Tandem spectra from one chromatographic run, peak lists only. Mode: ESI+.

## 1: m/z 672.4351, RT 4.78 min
101.097  9
115.109  23
159.135  12
179.109  13
184.073  100
236.237  11
261.100  8
269.168  11
311.091  6
326.792  8
352.840  9
355.773  9
369.243  19
379.768  9
388.266  7
416.024  8
432.182  12
458.759  12
462.556  13
505.093  9
527.288  12
549.558  8
559.467  11
561.000  8
563.619  11
591.363  8
597.446  6
608.924  12
615.422  8
620.063  6
623.047  8
635.311  10
643.470  9
663.454  7
670.444  14
672.434  66

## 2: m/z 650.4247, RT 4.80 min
204.161  11
321.242  8
332.745  7
341.237  9
342.735  9
351.056  6
427.286  6
459.965  10
468.729  6
472.993  7
481.299  6
484.321  8
488.233  8
492.923  12
514.367  9
519.259  5
520.599  10
524.586  9
531.210  8
536.668  10
545.272  13
547.641  12
554.663  7
567.824  8
581.653  8
596.855  8
604.593  15
605.949  9
609.831  5
615.347  12
622.774  6
647.932  7
650.420  100

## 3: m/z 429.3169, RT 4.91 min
163.139  9
167.028  9
184.885  6
186.012  13
211.128  7
235.110  5
239.245  5
257.927  6
297.764  5
344.194  9
368.259  4
368.998  6
370.295  8
384.753  5
388.198  6
390.714  9
402.223  7
420.751  5
427.331  7
429.318  100

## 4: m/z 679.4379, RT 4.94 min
98.982  6
184.042  8
184.074  100
185.078  16
185.792  7
220.864  10
261.106  8
263.714  6
298.250  6
321.237  6
329.212  6
347.181  11
368.823  7
385.151  7
405.934  7
461.292  6
474.469  8
476.797  5
479.982  5
487.137  5
487.680  5
502.923  8
538.213  7
555.202  6
570.480  5
624.080  6
631.422  7
637.599  9
647.466  4
656.053  7
675.554  12
676.559  37
676.848  9
677.464  12
677.500  9
679.438  54

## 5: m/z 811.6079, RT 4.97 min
184.073  100
185.077  5
811.605  13

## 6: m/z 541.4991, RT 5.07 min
133.064  10
163.021  7
185.075  6
191.897  6
222.968  10
238.054  8
256.093  6
266.798  6
345.213  7
353.051  12
409.222  8
441.809  6
477.147  5
479.652  6
480.692  6
499.957  6
520.257  6
521.410  6
523.519  9
524.497  9
527.494  7
538.513  8
539.261  9
539.341  12
539.443  10
539.542  7
541.499  100

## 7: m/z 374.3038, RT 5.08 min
134.103  7
175.040  5
187.036  7
256.904  5
286.012  7
328.174  6
372.162  4
372.296  4
374.308  100

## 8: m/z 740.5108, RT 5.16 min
132.989  9
184.072  19
270.224  8
313.272  43
334.971  11
340.294  7
407.051  14
423.057  7
444.114  18
487.281  14
508.236  9
521.643  10
550.240  9
593.085  8
597.357  8
597.447  11
597.528  9
599.505  100
600.514  57
606.664  9
623.231  11
633.026  9
662.951  10
664.368  17
676.002  10
691.353  9
693.264  10
705.449  11
707.515  7
716.155  8
737.005  17
737.472  37
737.997  9
738.491  17
738.988  11
740.518  26

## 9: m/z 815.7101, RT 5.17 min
184.074  100
185.077  10
811.607  9
812.612  8
813.676  11

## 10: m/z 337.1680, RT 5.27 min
165.021  9
166.024  9
167.067  9
172.978  7
184.075  13
185.011  15
187.002  14
193.054  12
197.006  6
199.006  10
203.017  6
213.017  9
213.062  7
217.196  10
226.042  6
227.043  8
229.035  9
229.056  8
230.125  8
235.125  9
239.060  11
241.072  12
251.058  7
253.075  24
256.784  9
259.212  11
276.870  11
277.290  14
281.109  9
291.085  10
294.902  8
303.298  9
332.302  7
333.126  10
333.153  9
337.169  100

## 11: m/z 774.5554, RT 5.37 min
101.059  13
141.067  9
161.137  15
169.100  12
184.074  100
186.077  22
213.065  8
245.056  9
249.011  10
317.804  11
342.117  9
345.242  13
363.291  10
366.696  10
385.275  62
386.286  19
389.303  9
390.265  18
391.290  10
403.066  10
422.790  11
425.287  9
459.678  11
471.268  8
605.338  14
633.526  14
635.529  14
641.175  11
662.112  12
685.489  11
699.952  9
728.468  12
742.547  9
756.538  12
771.499  32
772.592  46

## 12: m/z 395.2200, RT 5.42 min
153.018  17
155.034  14
158.998  29
171.001  20
173.008  49
175.002  24
181.052  16
185.010  14
187.006  34
191.002  16
195.066  27
198.987  12
199.014  11
199.032  16
203.023  11
213.020  16
257.100  25
275.112  16
313.171  84
314.170  21
315.165  38
331.180  69
333.168  23
347.200  12
349.127  25
349.191  100
350.202  15
351.191  22
353.294  33
354.197  20
354.286  28
367.203  92
368.202  13
369.190  39
372.212  23
374.206  16

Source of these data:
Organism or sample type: Homo sapiens
Mass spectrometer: maXis
Study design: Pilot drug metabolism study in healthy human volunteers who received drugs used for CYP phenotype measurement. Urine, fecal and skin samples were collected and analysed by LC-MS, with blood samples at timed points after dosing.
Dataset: DrugMetabolism
Tags: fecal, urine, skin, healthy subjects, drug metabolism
